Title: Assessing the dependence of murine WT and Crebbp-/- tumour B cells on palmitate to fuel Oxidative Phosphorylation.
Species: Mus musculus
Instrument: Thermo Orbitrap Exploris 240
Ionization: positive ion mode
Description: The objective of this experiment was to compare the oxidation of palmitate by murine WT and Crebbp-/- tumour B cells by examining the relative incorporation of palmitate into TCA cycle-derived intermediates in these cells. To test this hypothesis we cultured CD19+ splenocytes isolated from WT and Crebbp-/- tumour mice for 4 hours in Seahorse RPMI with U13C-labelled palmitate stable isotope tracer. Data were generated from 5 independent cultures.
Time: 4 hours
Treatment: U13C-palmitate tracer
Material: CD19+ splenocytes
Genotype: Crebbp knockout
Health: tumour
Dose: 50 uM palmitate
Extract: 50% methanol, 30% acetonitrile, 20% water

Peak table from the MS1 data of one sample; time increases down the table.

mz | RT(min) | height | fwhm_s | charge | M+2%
291.069 | 1.79 | 1.6e5 | 13 | - | -
203.085 | 1.79 | 1.0e5 | 5 | - | -
146.980 | 1.79 | 7.3e4 | 15 | - | -
136.062 | 1.79 | 7.3e4 | 44 | - | -
179.126 | 1.79 | 6.0e4 | 32 | - | -
212.103 | 1.81 | 6.7e5 | 8 | - | -
132.102 | 1.81 | 9.0e4 | 13 | - | -
467.147 | 1.81 | 8.6e4 | 18 | - | -
783.638 | 1.81 | 6.8e4 | 10 | - | -
125.107 | 1.81 | 5.4e4 | 6 | - | -
445.667 | 1.82 | 1.7e5 | 10 | - | -
427.154 | 1.82 | 1.4e5 | 8 | - | -
251.054 | 1.82 | 1.1e5 | 19 | - | -
241.216 | 1.82 | 9.8e4 | 111 | - | -
149.023 | 1.82 | 7.3e4 | 5 | - | -
192.138 | 1.84 | 1.0e6 | 31 | - | -
212.089 | 1.84 | 7.6e5 | 18 | - | -
218.139 | 1.84 | 3.6e5 | 18 | - | -
253.155 | 1.84 | 1.2e5 | 25 | - | -
258.153 | 1.84 | 5.7e4 | 5 | - | -
219.142 | 1.85 | 1.3e5 | 15 | - | -
840.574 | 1.85 | 1.1e5 | 26 | - | -
220.145 | 1.85 | 8.4e4 | 10 | - | -
168.096 | 1.85 | 7.4e4 | 37 | - | -
775.636 | 1.87 | 1.2e5 | 13 | - | -
838.561 | 1.87 | 8.7e4 | 41 | - | -
372.319 | 1.87 | 7.8e4 | 49 | - | -
128.071 | 1.87 | 6.1e4 | 18 | - | -
798.542 | 1.87 | 5.2e4 | 10 | - | -
813.659 | 1.88 | 1.9e5 | 29 | - | -
110.060 | 1.88 | 1.1e5 | 25 | - | -
789.547 | 1.88 | 8.8e4 | 33 | - | -
388.342 | 1.88 | 8.0e4 | 57 | - | -
434.245 | 1.88 | 7.7e4 | 9 | - | -
199.169 | 1.88 | 6.2e4 | 42 | - | -
181.026 | 1.90 | 2.9e5 | 23 | - | -
686.573 | 1.90 | 8.5e4 | 5 | - | -
722.593 | 1.90 | 6.7e4 | 5 | - | -
531.274 | 1.90 | 6.6e4 | 7 | - | -
168.123 | 1.90 | 5.3e4 | 9 | - | -
841.579 | 1.90 | 5.3e4 | 18 | - | -
497.343 | 1.91 | 5.2e5 | 5 | - | -
400.342 | 1.91 | 2.9e5 | 5 | - | -
98.071 | 1.91 | 1.8e5 | 9 | - | -
198.052 | 1.91 | 1.5e5 | 12 | - | -
518.322 | 1.91 | 1.2e5 | 6 | - | -
482.361 | 1.91 | 8.4e4 | 4 | - | -
143.082 | 1.91 | 6.3e4 | 14 | - | -
326.378 | 1.93 | 4.0e5 | 18 | 1 | -
813.547 | 1.93 | 6.4e4 | 18 | - | -
239.106 | 1.94 | 2.3e5 | 28 | - | -
371.316 | 1.94 | 2.3e5 | 103 | - | -
96.045 | 1.94 | 1.6e5 | 36 | - | -
396.216 | 1.94 | 1.0e5 | 28 | - | -
445.667 | 1.94 | 7.7e4 | 13 | - | -
824.655 | 1.94 | 6.8e4 | 5 | - | -
298.097 | 1.96 | 4.0e5 | 17 | 1 | -
235.077 | 1.96 | 6.0e4 | 6 | - | -
812.654 | 1.97 | 2.9e5 | 29 | - | -
176.092 | 1.97 | 7.1e4 | 17 | - | -
814.662 | 1.99 | 7.0e4 | 15 | - | -
134.081 | 1.99 | 6.4e4 | 35 | - | -
509.185 | 2.00 | 1.4e5 | 11 | - | -
271.165 | 2.00 | 8.3e4 | 26 | - | -
174.112 | 2.00 | 6.5e4 | 16 | - | -
170.092 | 2.04 | 6.8e4 | 15 | - | -
188.092 | 2.05 | 1.1e5 | 19 | - | -
430.389 | 2.05 | 9.1e4 | 12 | - | -
124.059 | 2.07 | 7.6e4 | 15 | - | -
299.258 | 2.07 | 6.3e4 | 40 | - | -
186.222 | 2.10 | 5.5e4 | 27 | - | -
212.104 | 2.11 | 1.2e5 | 13 | - | -
762.528 | 2.11 | 8.0e4 | 36 | - | -
329.005 | 2.21 | 9.3e4 | 47 | - | -
204.123 | 2.21 | 6.3e4 | 33 | - | -
85.076 | 2.27 | 9.8e5 | 3 | - | -
103.087 | 2.27 | 5.6e5 | 3 | - | -
98.071 | 2.27 | 3.8e5 | 4 | - | -
74.060 | 2.27 | 3.8e5 | 4 | - | -
101.071 | 2.27 | 2.3e5 | 4 | - | -
182.085 | 2.27 | 9.4e4 | 19 | - | -
211.169 | 2.28 | 7.6e4 | 92 | - | -
267.232 | 2.30 | 5.3e4 | 42 | - | -
271.227 | 2.31 | 6.0e4 | 39 | - | -
353.207 | 2.36 | 1.1e5 | 264 | - | -
100.077 | 2.38 | 1.2e5 | 7 | - | -
181.122 | 2.38 | 6.8e4 | 68 | - | -
276.196 | 2.39 | 2.8e5 | 46 | - | -
269.248 | 2.39 | 8.5e4 | 54 | - | -
223.169 | 2.39 | 6.9e4 | 28 | - | -
151.123 | 2.41 | 1.6e5 | 21 | - | -
258.153 | 2.41 | 9.0e4 | 32 | - | -
195.138 | 2.41 | 8.2e4 | 41 | - | -
137.107 | 2.42 | 4.4e5 | 19 | 1 | -
243.149 | 2.42 | 1.2e5 | 31 | - | -
241.180 | 2.44 | 1.6e5 | 28 | - | -
286.238 | 2.44 | 8.6e4 | 42 | - | -
229.199 | 2.44 | 7.8e4 | 28 | - | -
267.195 | 2.44 | 6.2e4 | 40 | - | -
271.118 | 2.44 | 5.4e4 | 9 | - | -
